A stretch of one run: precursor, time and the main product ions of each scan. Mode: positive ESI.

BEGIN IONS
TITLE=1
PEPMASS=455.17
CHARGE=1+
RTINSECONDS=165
255.102 29
219.065 29
201.055 37
191.107 70
189.091 59
173.060 65
145.065 49
139.039 46
135.044 25
111.008 100
END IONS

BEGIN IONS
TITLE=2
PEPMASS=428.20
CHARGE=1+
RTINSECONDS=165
428.204 11
396.178 100
325.141 21
249.097 6
234.074 5
219.086 2
202.047 7
175.037 3
166.048 6
136.037 4
END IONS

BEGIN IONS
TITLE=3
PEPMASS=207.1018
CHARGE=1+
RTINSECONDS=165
207.102 42
189.091 54
161.096 100
151.039 44
147.080 3
147.044 24
133.101 3
133.065 6
133.028 4
107.050 13
END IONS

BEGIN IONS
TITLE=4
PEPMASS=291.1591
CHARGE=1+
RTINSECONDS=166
255.138 16
231.102 25
227.143 20
213.091 36
201.091 11
187.075 23
185.096 48
175.039 100
173.096 29
131.049 44
END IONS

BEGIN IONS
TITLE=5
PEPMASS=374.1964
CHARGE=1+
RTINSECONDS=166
328.191 41
310.180 29
268.133 68
201.128 28
174.091 27
173.096 100
158.045 22
147.081 52
145.101 56
119.086 50
END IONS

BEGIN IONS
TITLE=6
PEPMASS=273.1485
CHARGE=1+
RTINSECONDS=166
255.138 7
227.143 20
213.091 18
187.075 21
185.096 52
175.039 100
173.096 35
171.081 13
157.101 6
131.049 32
END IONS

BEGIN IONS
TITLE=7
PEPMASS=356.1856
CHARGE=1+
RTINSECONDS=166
296.165 39
278.154 33
188.107 27
174.092 55
173.096 100
147.081 27
145.101 58
143.086 25
140.034 29
119.086 56
END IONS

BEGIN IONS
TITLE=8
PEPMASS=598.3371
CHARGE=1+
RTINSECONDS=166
291.159 9
273.148 100
255.138 30
231.102 46
227.142 4
213.091 10
187.075 8
175.039 8
173.096 4
131.049 6
END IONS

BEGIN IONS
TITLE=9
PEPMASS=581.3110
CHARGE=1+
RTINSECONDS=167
273.148 72
255.138 62
231.102 100
227.143 25
213.091 42
187.075 23
185.096 19
175.039 51
173.096 16
131.049 31
END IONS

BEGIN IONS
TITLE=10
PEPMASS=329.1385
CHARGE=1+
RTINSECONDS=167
227.107 3
191.107 81
173.096 5
139.039 100
135.044 13
85.029 3
END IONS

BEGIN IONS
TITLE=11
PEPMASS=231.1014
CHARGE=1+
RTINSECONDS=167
213.091 8
185.096 31
175.039 100
171.044 3
157.101 4
131.049 24
END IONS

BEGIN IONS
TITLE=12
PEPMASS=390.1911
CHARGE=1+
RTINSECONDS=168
211.112 13
201.127 12
183.117 10
173.133 11
173.096 37
171.081 10
147.081 78
145.101 24
119.086 100
100.076 12
END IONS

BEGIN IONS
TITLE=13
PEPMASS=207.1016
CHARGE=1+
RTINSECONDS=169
207.102 46
189.091 58
163.111 3
161.096 100
151.039 47
147.081 4
147.044 23
133.065 6
133.029 4
107.050 15
END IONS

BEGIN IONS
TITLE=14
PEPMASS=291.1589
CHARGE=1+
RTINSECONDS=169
255.138 15
231.102 25
227.143 20
213.091 37
201.091 11
187.076 24
185.096 49
175.039 100
173.096 28
131.049 41
END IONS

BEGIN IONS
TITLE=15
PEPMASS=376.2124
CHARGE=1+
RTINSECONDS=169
211.112 40
201.128 62
201.091 32
173.133 24
173.096 50
150.091 29
147.081 100
145.101 26
124.040 25
119.086 72
END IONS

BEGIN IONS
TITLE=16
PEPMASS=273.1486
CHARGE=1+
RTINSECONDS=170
255.138 7
227.143 20
213.091 19
187.075 22
185.096 54
175.039 100
173.096 34
171.080 13
157.101 7
131.049 34
END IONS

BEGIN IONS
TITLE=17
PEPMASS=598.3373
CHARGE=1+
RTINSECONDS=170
291.159 9
273.149 100
255.138 31
231.102 47
227.143 5
213.091 10
187.076 8
175.039 7
173.096 4
131.049 5
END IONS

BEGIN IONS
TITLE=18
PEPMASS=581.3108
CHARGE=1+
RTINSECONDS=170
273.149 69
255.138 58
231.102 100
227.143 25
213.091 38
187.076 21
185.096 15
175.039 47
173.096 18
131.049 33
END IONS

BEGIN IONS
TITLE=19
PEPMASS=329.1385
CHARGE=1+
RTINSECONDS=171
227.107 3
191.107 79
173.096 3
145.065 2
139.039 100
135.044 14
98.985 4
85.029 3
END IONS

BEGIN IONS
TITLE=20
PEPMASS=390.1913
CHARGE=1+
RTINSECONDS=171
211.112 10
201.128 13
201.091 10
173.133 10
173.096 33
171.081 9
159.081 9
147.081 73
145.101 23
119.086 100
END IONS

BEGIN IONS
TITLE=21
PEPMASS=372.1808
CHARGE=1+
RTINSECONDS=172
201.091 8
183.117 8
173.133 8
173.096 15
159.081 7
147.081 47
145.101 13
131.086 9
119.086 100
91.055 10
END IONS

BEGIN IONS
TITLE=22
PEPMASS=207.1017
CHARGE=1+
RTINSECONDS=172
207.102 43
189.091 56
161.096 100
151.039 46
147.081 3
147.044 24
133.101 4
133.065 6
133.029 4
107.050 15
END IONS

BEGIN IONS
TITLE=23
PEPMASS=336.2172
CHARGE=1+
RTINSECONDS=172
304.133 26
276.139 59
273.149 87
255.138 75
231.102 100
213.091 50
187.076 25
175.039 61
173.096 27
131.049 32
END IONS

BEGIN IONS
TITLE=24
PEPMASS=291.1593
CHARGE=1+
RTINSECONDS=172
255.138 17
231.102 28
227.143 20
213.091 36
201.091 10
187.076 23
185.096 46
175.039 100
173.096 27
131.049 36
END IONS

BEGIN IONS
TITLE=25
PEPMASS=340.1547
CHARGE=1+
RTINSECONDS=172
251.107 19
241.122 16
211.112 19
201.127 28
201.091 37
173.096 46
171.081 20
147.081 100
145.101 18
119.086 37
END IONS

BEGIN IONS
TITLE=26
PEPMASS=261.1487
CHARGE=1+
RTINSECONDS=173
201.128 28
173.133 25
173.096 16
159.081 9
148.088 50
147.081 23
145.101 22
131.086 16
119.086 100
91.055 13
END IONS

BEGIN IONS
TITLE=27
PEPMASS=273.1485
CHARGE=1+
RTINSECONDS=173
255.139 8
227.143 20
213.091 20
187.076 24
185.096 53
175.039 100
173.096 37
171.081 13
157.101 7
131.049 35
END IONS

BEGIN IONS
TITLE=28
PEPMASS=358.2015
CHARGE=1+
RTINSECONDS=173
211.112 27
201.128 49
183.117 23
173.096 82
150.092 100
147.081 90
145.101 39
124.040 53
119.086 61
96.045 33
END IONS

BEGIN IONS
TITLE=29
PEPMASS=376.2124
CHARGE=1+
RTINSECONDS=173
213.092 29
211.112 40
201.128 65
201.091 33
173.096 61
150.092 37
147.081 100
145.102 32
124.040 40
119.086 84
END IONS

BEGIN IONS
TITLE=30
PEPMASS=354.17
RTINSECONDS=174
294.149 97
276.139 63
266.154 43
251.143 36
251.107 48
233.133 56
223.112 100
195.117 50
183.117 45
81.034 55
END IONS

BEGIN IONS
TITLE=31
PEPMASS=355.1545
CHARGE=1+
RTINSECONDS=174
337.144 8
235.076 19
219.101 9
191.107 64
190.099 9
189.091 8
145.065 9
135.044 18
133.065 8
91.055 100
END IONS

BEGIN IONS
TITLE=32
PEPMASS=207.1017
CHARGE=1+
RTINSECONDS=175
207.102 48
189.091 57
161.096 100
151.039 48
147.081 4
147.044 25
145.065 4
133.065 7
133.029 5
107.050 15
END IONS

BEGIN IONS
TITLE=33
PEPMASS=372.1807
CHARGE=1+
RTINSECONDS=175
201.128 7
201.091 8
183.117 8
173.132 9
173.096 15
147.081 47
145.101 15
131.086 10
119.086 100
91.055 11
END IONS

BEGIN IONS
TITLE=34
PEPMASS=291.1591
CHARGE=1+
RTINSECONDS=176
255.138 17
231.102 26
227.143 21
213.091 37
201.091 11
187.076 21
185.096 48
175.039 100
173.096 27
131.049 46
END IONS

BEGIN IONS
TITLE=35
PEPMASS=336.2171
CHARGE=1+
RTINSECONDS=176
276.139 13
273.149 81
255.138 73
231.102 100
227.143 28
213.091 37
187.076 15
175.039 39
173.096 23
131.049 32
END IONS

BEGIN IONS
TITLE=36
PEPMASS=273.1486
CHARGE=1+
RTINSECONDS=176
255.138 8
227.143 21
213.091 20
187.075 22
185.096 53
175.039 100
173.096 37
171.080 13
157.101 8
131.049 35
END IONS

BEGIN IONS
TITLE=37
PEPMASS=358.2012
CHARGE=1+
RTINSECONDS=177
211.112 27
201.128 49
173.096 90
159.081 25
150.091 100
147.081 98
145.101 37
124.040 51
119.086 71
96.045 37
END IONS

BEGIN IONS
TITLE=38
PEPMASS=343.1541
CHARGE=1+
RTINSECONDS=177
191.107 100
153.055 47
135.044 15
85.029 2
69.034 6
END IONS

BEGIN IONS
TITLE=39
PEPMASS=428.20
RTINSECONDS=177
428.205 100
410.194 24
396.178 15
368.183 17
353.173 35
249.097 38
218.079 33
204.064 16
166.047 52
162.053 23
END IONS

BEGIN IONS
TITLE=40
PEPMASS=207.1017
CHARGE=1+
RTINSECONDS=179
207.102 45
189.091 58
161.096 100
151.039 47
147.080 5
147.044 24
133.101 4
133.065 7
133.029 3
107.050 14
END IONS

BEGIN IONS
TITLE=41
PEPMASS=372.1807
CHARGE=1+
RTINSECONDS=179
201.091 8
173.133 9
173.096 16
168.093 8
159.081 8
147.081 50
145.101 15
131.086 9
119.086 100
91.055 11
END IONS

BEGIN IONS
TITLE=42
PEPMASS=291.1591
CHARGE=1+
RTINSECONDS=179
255.138 15
231.102 27
227.143 21
213.091 39
201.091 11
187.075 22
185.096 49
175.039 100
173.096 30
131.049 43
END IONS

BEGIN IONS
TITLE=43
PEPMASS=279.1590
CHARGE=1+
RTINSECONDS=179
279.159 36
219.101 5
209.117 7
179.070 7
165.055 23
149.023 37
139.039 100
127.039 13
81.071 5
57.071 6
END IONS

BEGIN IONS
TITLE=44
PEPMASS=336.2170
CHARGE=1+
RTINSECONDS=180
273.148 76
255.138 60
231.101 100
227.143 25
213.091 41
187.111 15
187.076 26
175.039 45
173.097 19
131.049 37
END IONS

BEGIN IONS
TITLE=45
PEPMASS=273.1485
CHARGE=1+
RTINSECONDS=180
255.138 9
227.143 22
213.091 21
187.076 22
185.096 53
175.039 100
173.096 37
171.081 13
157.101 8
131.049 33
END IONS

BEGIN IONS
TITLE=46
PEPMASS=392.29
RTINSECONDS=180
243.102 4
167.034 3
150.027 47
149.023 100
147.080 3
120.089 3
119.086 4
72.090 4
71.086 14
57.071 14
END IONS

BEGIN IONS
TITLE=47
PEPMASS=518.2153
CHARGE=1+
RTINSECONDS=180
518.216 47
500.204 100
339.108 51
338.099 6
324.085 29
322.105 8
321.097 59
306.075 13
284.053 8
256.058 7
END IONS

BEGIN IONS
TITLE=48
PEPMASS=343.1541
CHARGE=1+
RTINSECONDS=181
191.107 100
153.055 47
135.044 16
85.029 2
69.034 6
END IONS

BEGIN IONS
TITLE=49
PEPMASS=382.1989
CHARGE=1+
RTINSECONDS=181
382.199 77
217.107 2
203.092 100
202.084 5
188.068 33
175.097 3
121.050 7
120.042 53
END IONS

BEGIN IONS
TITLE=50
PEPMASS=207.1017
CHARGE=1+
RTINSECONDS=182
207.102 45
189.091 52
173.108 4
161.096 100
151.039 44
147.080 4
147.044 23
133.101 4
133.065 7
107.050 15
END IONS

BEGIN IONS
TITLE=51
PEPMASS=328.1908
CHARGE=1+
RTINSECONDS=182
211.112 13
183.117 9
175.112 25
173.096 100
156.102 26
147.081 24
145.101 25
126.055 12
113.096 10
57.034 9
END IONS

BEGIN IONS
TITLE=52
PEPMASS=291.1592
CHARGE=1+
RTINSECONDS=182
255.138 16
231.102 28
227.143 23
213.091 39
201.091 11
187.075 23
185.096 52
175.039 100
173.096 29
131.049 44
END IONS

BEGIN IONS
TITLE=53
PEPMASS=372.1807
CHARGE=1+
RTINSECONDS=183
201.092 9
183.117 8
173.132 10
173.096 15
159.080 8
147.081 49
145.101 13
131.086 8
119.086 100
91.055 10
END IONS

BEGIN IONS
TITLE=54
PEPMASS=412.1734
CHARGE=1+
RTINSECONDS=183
412.173 100
233.065 22
232.059 11
216.063 34
204.063 17
190.048 27
151.024 8
146.034 11
145.026 8
82.027 10
END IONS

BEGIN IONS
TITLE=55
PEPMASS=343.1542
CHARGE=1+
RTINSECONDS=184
191.107 100
153.055 48
135.044 15
85.029 3
69.034 6
END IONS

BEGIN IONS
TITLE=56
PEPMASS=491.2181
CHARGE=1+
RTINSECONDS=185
491.218 41
473.208 38
445.212 9
411.207 21
393.195 8
383.212 100
354.176 8
340.157 10
329.165 9
254.154 9
END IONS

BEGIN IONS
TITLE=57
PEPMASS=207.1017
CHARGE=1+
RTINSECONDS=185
207.102 48
189.091 53
173.108 3
161.096 100
151.039 46
147.081 4
147.044 23
133.101 4
133.065 6
107.050 15
END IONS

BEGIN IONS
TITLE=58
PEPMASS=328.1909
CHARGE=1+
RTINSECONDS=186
211.112 13
183.117 12
175.112 24
173.096 100
156.102 23
147.081 23
145.101 37
126.055 14
124.040 9
113.097 10
END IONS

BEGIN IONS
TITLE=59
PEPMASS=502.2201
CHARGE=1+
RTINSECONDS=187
502.220 51
323.113 100
322.105 8
308.089 26
306.109 9
305.102 17
295.118 3
268.058 27
240.063 12
112.076 6
END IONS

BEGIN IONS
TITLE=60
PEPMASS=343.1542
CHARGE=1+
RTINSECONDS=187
297.042 2
279.032 3
191.107 100
153.055 47
135.044 16
85.029 3
69.034 6
END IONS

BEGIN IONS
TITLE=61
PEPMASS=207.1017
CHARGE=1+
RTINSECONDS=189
207.102 48
189.091 51
161.096 100
151.039 45
147.080 4
147.044 22
133.101 3
133.065 7
133.028 3
107.050 13
END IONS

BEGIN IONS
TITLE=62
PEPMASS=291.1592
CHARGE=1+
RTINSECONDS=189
255.138 14
231.102 26
227.143 22
213.091 38
187.076 23
185.096 48
175.039 100
173.096 29
131.049 39
107.050 19
END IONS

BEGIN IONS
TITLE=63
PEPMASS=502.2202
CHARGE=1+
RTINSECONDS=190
502.220 56
396.179 10
323.113 100
322.104 9
308.090 23
306.110 16
305.102 17
268.058 33
240.062 12
112.076 14
END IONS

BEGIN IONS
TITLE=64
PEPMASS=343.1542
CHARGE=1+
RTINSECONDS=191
297.043 4
279.031 4
191.107 100
153.055 48
151.039 2
135.044 13
85.029 3
69.034 6
END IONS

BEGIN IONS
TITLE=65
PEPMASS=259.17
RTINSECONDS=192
259.169 100
204.115 11
203.107 86
185.097 3
175.112 8
161.059 3
147.044 2
133.065 6
119.049 5
105.070 2
END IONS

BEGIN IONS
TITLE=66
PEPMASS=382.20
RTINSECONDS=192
382.199 84
203.092 100
202.083 5
188.068 39
175.097 4
121.050 7
120.042 58
END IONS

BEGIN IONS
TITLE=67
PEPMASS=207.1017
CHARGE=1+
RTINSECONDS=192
207.102 49
189.091 52
173.107 3
163.112 3
161.096 100
151.039 45
147.081 4
147.044 23
133.065 6
107.050 14
END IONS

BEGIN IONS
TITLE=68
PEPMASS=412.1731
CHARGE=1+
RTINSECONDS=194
412.169 100
371.147 6
233.065 21
222.022 9
216.063 28
190.048 8
178.011 23
151.023 6
146.033 7
82.027 10
END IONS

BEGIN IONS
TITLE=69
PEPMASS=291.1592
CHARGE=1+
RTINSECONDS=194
255.138 19
231.101 23
227.143 20
213.091 33
201.091 9
187.075 26
185.096 47
175.039 100
173.096 32
131.049 44
END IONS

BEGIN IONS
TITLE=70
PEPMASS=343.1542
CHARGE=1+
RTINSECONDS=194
297.042 4
279.030 7
191.107 100
153.055 56
135.044 18
85.029 3
69.034 8
END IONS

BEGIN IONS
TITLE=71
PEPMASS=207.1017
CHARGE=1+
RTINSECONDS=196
207.102 51
189.091 52
173.107 3
161.096 100
151.039 47
147.080 4
147.044 23
133.101 3
133.065 7
107.050 14
END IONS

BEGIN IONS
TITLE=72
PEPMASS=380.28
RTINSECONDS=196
362.173 4
194.152 2
128.071 10
114.055 3
113.060 5
105.070 11
95.049 4
81.034 100
70.066 12
END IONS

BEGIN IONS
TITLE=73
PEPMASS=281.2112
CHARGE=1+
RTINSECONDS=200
161.096 44
159.117 43
149.132 81
137.096 41
133.101 59
121.101 49
109.102 77
107.086 91
95.086 100
81.071 43
END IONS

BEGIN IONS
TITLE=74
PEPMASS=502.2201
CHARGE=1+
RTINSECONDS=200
502.220 81
323.113 100
322.104 10
308.089 49
306.109 11
305.102 17
295.118 4
268.058 26
241.071 9
240.063 8
END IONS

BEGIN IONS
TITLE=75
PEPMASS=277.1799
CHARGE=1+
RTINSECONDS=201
217.123 26
205.122 14
199.112 19
173.096 53
161.096 29
157.065 49
147.080 100
145.101 18
145.065 14
119.086 63
END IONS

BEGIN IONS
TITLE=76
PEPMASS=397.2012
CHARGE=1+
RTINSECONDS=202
207.102 100
191.107 62
183.066 3
165.055 75
139.076 4
135.044 7
123.044 9
END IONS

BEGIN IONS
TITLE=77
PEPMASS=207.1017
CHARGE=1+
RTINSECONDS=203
207.102 50
189.091 55
163.112 3
161.096 100
151.039 48
147.081 5
147.044 25
133.101 3
133.065 7
107.050 15
END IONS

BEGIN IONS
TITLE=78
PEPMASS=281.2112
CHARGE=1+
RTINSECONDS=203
231.174 46
159.117 52
149.133 93
149.096 49
147.117 43
133.101 62
121.102 50
109.102 79
107.086 86
95.086 100
END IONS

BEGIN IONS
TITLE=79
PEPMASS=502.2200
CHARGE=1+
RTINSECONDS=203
502.220 87
323.113 100
322.105 10
308.089 53
306.110 19
305.102 14
279.087 6
268.059 28
241.070 8
240.062 7
END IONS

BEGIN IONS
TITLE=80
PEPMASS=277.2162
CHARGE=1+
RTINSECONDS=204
163.112 45
161.132 37
147.081 55
119.086 60
107.086 38
99.081 53
95.086 41
93.070 63
81.071 50
71.086 100
END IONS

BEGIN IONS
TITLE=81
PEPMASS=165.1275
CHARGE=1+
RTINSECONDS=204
165.127 100
147.117 98
121.101 60
119.086 53
107.086 24
105.070 44
93.070 25
91.055 24
81.071 56
67.055 20
END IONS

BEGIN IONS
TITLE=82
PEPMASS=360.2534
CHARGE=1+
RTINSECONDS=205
360.254 12
342.243 52
300.196 100
288.196 41
229.158 4
187.075 41
173.096 25
163.075 12
145.101 4
105.034 8
END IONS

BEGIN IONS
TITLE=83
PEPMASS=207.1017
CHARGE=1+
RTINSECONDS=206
207.102 48
189.091 49
163.112 3
161.096 100
151.039 46
147.081 4
147.044 25
133.101 4
133.065 7
107.050 13
END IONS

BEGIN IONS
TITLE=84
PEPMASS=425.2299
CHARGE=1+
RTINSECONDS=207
425.231 100
381.206 7
358.265 6
354.236 5
311.125 38
176.892 6
71.086 8
END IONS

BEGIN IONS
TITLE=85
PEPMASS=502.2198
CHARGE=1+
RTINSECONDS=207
502.219 100
323.113 97
322.106 9
308.088 56
306.109 17
305.102 15
280.094 5
268.057 18
241.070 8
112.076 13
END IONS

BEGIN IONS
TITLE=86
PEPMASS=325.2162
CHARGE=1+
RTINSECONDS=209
325.216 15
251.142 19
241.159 22
213.127 95
197.096 16
195.080 21
183.080 20
171.080 47
157.065 100
55.055 18
END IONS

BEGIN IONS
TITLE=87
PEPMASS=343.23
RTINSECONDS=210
299.201 2
279.032 2
215.107 9
191.106 13
163.075 72
153.054 3
135.044 6
105.034 100
85.066 6
57.071 6
END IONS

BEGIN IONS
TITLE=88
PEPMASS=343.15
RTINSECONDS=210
299.200 3
279.032 3
215.106 7
191.107 11
163.075 72
153.054 3
135.044 5
105.034 100
85.065 5
57.071 5
END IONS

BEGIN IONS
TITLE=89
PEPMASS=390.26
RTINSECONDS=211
390.263 47
358.238 100
340.228 38
303.159 49
298.180 25
286.180 56
285.148 19
271.133 27
243.102 18
228.102 20
END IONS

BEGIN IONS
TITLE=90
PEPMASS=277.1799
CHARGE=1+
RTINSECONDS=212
277.180 24
235.169 100
179.107 10
57.071 10
END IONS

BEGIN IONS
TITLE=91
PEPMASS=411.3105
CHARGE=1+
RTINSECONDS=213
153.127 21
135.117 100
127.112 25
109.102 68
107.086 33
93.070 48
81.071 42
79.055 28
69.071 24
67.055 38
END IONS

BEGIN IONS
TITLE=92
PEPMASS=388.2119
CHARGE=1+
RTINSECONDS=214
323.999 6
280.886 5
163.075 100
105.034 44
END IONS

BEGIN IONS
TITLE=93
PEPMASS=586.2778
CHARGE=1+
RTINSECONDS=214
568.260 5
380.183 100
380.137 5
378.167 17
352.187 11
203.055 3
201.076 36
200.068 21
186.052 11
173.081 3
END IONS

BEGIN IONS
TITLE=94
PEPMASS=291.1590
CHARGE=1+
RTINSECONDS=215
231.102 28
227.143 21
213.091 39
201.091 12
187.075 24
185.096 51
175.039 100
173.097 27
131.049 47
107.049 14
END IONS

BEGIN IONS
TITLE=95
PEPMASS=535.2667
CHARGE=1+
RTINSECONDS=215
427.995 3
377.390 3
345.167 100
327.156 17
211.906 3
201.052 16
175.036 17
109.036 3
END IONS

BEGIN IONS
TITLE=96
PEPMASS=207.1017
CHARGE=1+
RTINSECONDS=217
207.102 52
189.091 51
163.112 3
161.096 100
151.039 47
147.081 4
147.044 25
133.101 3
133.065 6
107.050 16
END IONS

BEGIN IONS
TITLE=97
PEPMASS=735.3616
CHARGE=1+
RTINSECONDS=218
380.181 8
379.176 100
378.168 18
364.151 11
283.130 8
214.085 7
201.076 4
200.068 69
198.053 4
119.034 13
END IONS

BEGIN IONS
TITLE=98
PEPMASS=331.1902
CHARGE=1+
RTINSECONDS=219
313.180 19
231.099 5
213.091 33
191.071 3
189.055 100
165.055 61
161.060 14
149.060 11
147.044 71
81.071 2
END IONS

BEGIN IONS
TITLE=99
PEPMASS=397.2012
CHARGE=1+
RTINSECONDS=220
265.086 5
259.169 91
259.142 3
239.106 5
203.107 41
185.096 14
175.111 2
139.039 100
69.071 6
66.981 3
END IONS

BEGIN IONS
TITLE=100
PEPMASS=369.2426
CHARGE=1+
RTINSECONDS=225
271.169 17
255.138 23
197.097 3
191.107 9
183.081 4
145.065 9
99.081 42
71.086 100
66.022 8
55.019 4
END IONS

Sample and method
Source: Penicillium sp.
Mass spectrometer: Q-Exactive Plus
Preparation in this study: Q-Exactive Plus, data-dependent MS2, positive mode.
Medium: potato dextrose broth, SPE-depleted
Method: Q-Exactive Plus, ddMS2, positive mode
Project: Penicillium sp SPE DepletedMedia
